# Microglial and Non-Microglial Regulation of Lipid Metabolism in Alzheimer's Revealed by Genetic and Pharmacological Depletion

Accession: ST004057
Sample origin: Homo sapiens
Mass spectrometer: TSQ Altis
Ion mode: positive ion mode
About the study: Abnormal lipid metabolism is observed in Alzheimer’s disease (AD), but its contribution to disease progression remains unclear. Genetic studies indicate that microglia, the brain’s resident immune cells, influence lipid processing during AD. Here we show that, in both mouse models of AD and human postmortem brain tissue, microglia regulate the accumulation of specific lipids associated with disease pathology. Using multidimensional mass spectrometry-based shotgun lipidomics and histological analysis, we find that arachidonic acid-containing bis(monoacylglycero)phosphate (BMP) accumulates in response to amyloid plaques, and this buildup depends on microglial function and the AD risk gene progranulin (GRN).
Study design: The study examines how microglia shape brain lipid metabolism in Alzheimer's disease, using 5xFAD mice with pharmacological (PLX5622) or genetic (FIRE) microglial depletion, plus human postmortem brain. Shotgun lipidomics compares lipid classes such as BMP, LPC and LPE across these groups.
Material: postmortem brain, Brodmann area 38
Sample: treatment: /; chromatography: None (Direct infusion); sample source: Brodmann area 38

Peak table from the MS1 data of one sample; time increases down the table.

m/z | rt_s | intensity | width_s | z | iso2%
453.3 | 51 | 7.4e4 | 3 | - | -
539.9 | 51 | 7.1e4 | 5 | - | -
276.1 | 51 | 6.3e4 | 3 | - | -
455.1 | 51 | 5.9e4 | 4 | - | -
454.3 | 51 | 4.4e4 | 6 | - | -
558.5 | 51 | 1.0e5 | 4 | - | -
415.0 | 51 | 1.0e5 | 3 | - | -
563.2 | 51 | 9.5e4 | 6 | 1 | -
562.3 | 51 | 9.0e4 | 3 | - | -
421.3 | 51 | 9.0e4 | 3 | 1 | -
559.4 | 51 | 8.7e4 | 5 | - | -
427.1 | 51 | 8.4e4 | 3 | - | -
411.2 | 51 | 8.2e4 | 5 | - | -
409.3 | 51 | 8.1e4 | 3 | - | -
410.2 | 51 | 8.0e4 | 3 | - | -
560.7 | 51 | 8.0e4 | 4 | - | -
418.2 | 51 | 7.4e4 | 3 | - | -
560.1 | 51 | 7.4e4 | 3 | - | -
433.2 | 51 | 6.8e4 | 3 | - | -
202.1 | 51 | 6.7e4 | 3 | - | -
440.3 | 51 | 5.0e4 | 4 | - | -
434.1 | 51 | 3.8e4 | 4 | - | -
424.2 | 51 | 3.6e4 | 3 | - | -
203.0 | 51 | 3.1e4 | 6 | - | -
431.2 | 51 | 2.8e4 | 3 | - | -
597.5 | 52 | 1.1e5 | 7 | - | -
503.3 | 52 | 9.9e4 | 4 | - | -
495.3 | 52 | 9.2e4 | 5 | - | -
497.0 | 52 | 8.5e4 | 3 | - | -
511.2 | 52 | 8.3e4 | 5 | - | -
500.4 | 52 | 8.3e4 | 4 | - | -
494.2 | 52 | 7.3e4 | 13 | - | -
491.2 | 52 | 6.0e4 | 5 | - | -
490.3 | 52 | 4.4e4 | 4 | - | -
326.0 | 52 | 1.2e4 | 7 | - | -
493.2 | 53 | 1.0e5 | 10 | - | -
509.3 | 53 | 6.6e4 | 4 | - | -
462.2 | 53 | 4.1e4 | 3 | - | -
489.4 | 53 | 3.7e4 | 3 | - | -
528.2 | 53 | 2.5e4 | 9 | - | -
